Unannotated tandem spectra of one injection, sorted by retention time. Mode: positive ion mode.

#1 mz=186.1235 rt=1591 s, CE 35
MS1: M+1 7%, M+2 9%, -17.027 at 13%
71.0862, 1%; 81.0705, 1%; 121.9667, 2%; 123.1167, 1%; 140.1179, 2%;
151.0764, 1%; 175.1018, 1%; 186.1240, 100%

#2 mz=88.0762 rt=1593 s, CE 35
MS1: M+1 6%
70.0658, 18%; 88.0762, 100%

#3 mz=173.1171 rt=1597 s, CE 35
67.0549, 68%; 68.0582, 17%; 83.0863, 14%; 86.0354, 10%; 86.0970, 75%;
91.0552, 10%; 94.0937, 9%; 103.0630, 9%; 109.1016, 100%; 110.1048, 93%;
130.1590, 10%; 131.0574, 11%; 132.1022, 11%; 137.0718, 8%; 138.0999, 16%;
156.1108, 15%; 173.1175, 14%

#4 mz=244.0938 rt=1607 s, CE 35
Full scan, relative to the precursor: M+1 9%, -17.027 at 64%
53.9310, 35%; 69.9777, 34%; 71.0124, 38%; 157.0764, 42%; 210.0414, 100%;
218.1777, 43%; 226.1809, 66%

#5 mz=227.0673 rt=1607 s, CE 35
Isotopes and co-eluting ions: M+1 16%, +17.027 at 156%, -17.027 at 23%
50.0598, 9%; 57.0707, 22%; 71.0863, 28%; 85.1017, 24%; 95.0862, 18%;
178.0067, 12%; 186.1856, 13%; 186.2217, 100%; 209.1286, 19%; 210.1851, 52%

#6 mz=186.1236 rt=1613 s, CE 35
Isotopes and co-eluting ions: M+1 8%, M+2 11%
81.0705, 1%; 82.0657, 1%; 121.9669, 1%; 123.1174, 2%; 140.1184, 1%;
151.0755, 1%; 165.1323, 1%; 168.1023, 1%; 186.1240, 100%

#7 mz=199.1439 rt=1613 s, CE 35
67.0550, 27%; 69.0710, 17%; 74.0972, 98%; 100.0764, 40%; 109.1014, 100%;
115.9642, 18%; 117.9600, 24%; 120.9479, 13%; 121.9572, 27%; 150.8531, 16%;
155.1070, 25%; 158.1541, 99%; 163.0877, 19%; 172.1336, 36%; 173.1178, 64%;
181.0976, 16%; 182.1542, 25%

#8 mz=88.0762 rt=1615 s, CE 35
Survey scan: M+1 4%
70.0658, 17%; 88.0762, 100%

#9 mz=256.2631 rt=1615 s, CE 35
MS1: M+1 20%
64.9731, 17%; 68.9735, 19%; 89.0601, 100%; 133.0864, 49%; 256.2630, 38%

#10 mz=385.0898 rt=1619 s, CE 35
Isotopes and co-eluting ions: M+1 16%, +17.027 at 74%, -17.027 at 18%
61.0853, 56%; 71.4968, 52%; 73.2890, 45%; 194.1375, 79%; 368.0653, 100%

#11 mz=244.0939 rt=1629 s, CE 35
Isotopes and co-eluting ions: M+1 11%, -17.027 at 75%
50.9627, 42%; 56.9557, 35%; 78.9881, 35%; 104.1282, 40%; 191.1072, 42%;
210.0416, 100%; 226.1797, 57%

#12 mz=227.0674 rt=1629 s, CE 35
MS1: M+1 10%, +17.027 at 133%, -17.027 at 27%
57.0704, 17%; 59.0662, 18%; 59.9302, 17%; 62.0910, 18%; 71.0861, 28%;
81.0704, 37%; 95.0866, 25%; 102.9539, 18%; 134.0445, 21%; 148.1559, 20%;
163.1488, 26%; 170.8459, 19%; 186.2220, 80%; 209.1285, 27%; 210.1846, 100%

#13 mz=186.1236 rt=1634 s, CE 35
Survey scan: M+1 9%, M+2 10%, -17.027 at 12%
81.0704, 1%; 91.0545, 1%; 110.0605, 1%; 112.1363, 1%; 121.9666, 2%;
123.1167, 1%; 140.1181, 2%; 144.9821, 1%; 160.8810, 1%; 186.1239, 100%

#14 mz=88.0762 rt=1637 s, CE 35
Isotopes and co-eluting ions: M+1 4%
70.0658, 17%; 88.0762, 100%

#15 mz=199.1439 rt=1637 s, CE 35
67.0551, 27%; 74.0971, 100%; 83.0864, 19%; 95.0863, 23%; 100.0765, 50%;
109.1017, 90%; 113.9462, 14%; 115.9641, 18%; 117.9602, 17%; 121.9569, 26%;
155.1069, 27%; 158.0823, 13%; 158.1541, 73%; 163.0869, 17%; 172.1323, 25%;
173.1173, 99%; 182.1541, 18%; 199.1441, 21%

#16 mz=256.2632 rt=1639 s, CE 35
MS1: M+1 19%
89.0602, 100%; 109.9559, 20%; 133.0858, 40%; 162.2007, 22%; 232.0928, 18%;
256.2639, 41%

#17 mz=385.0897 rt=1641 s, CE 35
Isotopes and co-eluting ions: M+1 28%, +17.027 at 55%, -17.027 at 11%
60.9079, 57%; 87.0619, 56%; 155.0919, 57%; 193.1337, 58%; 219.0384, 54%;
285.2644, 61%; 340.0706, 66%; 368.0660, 100%

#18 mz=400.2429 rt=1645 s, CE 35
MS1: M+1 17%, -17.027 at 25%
97.0733, 5%; 145.0864, 15%; 193.1336, 100%; 313.1754, 12%

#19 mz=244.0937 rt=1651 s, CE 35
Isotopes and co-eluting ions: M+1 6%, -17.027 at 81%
96.9115, 48%; 180.1749, 73%; 181.0862, 44%; 210.0414, 100%; 226.1811, 66%

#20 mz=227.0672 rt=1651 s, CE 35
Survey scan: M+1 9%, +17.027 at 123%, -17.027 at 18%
59.8899, 25%; 71.0863, 43%; 95.0863, 42%; 160.0926, 24%; 168.0911, 29%;
186.2220, 100%; 210.1854, 79%

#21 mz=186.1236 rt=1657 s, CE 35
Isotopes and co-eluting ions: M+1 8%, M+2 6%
62.9296, 1%; 67.0550, 1%; 81.0706, 2%; 101.1080, 1%; 107.9937, 1%;
121.9664, 2%; 123.0808, 1%; 123.1168, 1%; 124.0883, 1%; 125.1075, 1%;
133.1016, 1%; 140.1184, 1%; 144.9832, 1%; 151.0749, 1%; 168.1018, 1%;
186.1240, 100%

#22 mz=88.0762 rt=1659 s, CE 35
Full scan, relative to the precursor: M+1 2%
70.0658, 18%; 88.0762, 100%

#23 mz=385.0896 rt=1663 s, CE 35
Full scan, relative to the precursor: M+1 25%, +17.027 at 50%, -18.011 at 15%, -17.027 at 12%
100.0448, 55%; 220.2246, 54%; 234.0745, 77%; 368.0638, 100%; 380.3656, 60%

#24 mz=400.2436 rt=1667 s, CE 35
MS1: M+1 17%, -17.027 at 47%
138.8183, 6%; 139.9327, 5%; 145.0863, 11%; 193.1335, 100%; 313.1757, 9%;
323.3484, 6%; 365.2065, 6%

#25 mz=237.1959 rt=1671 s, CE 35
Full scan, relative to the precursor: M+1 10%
54.0587, 4%; 125.0710, 100%; 175.8330, 5%; 181.1345, 11%; 202.7577, 5%;
205.8493, 5%; 237.1960, 49%

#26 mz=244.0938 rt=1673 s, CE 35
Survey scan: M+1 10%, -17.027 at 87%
188.9631, 57%; 205.7901, 56%; 210.0414, 76%; 226.1800, 100%

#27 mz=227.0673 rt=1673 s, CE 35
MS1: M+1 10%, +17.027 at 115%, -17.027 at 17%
57.0706, 19%; 71.0861, 24%; 87.9656, 19%; 186.2221, 97%; 209.7559, 21%;
210.1855, 100%

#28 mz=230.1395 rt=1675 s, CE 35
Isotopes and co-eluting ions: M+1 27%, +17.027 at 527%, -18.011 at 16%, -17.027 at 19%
59.0615, 3%; 102.9598, 4%; 124.0872, 4%; 148.0870, 6%; 195.1375, 4%;
223.8526, 4%; 230.1404, 100%

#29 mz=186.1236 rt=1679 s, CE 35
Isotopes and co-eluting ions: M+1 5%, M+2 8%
81.0704, 1%; 121.9664, 2%; 123.1171, 1%; 140.1181, 1%; 144.9820, 1%;
151.0749, 1%; 168.1028, 1%; 173.9978, 1%; 186.1239, 100%

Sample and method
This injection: blank injection
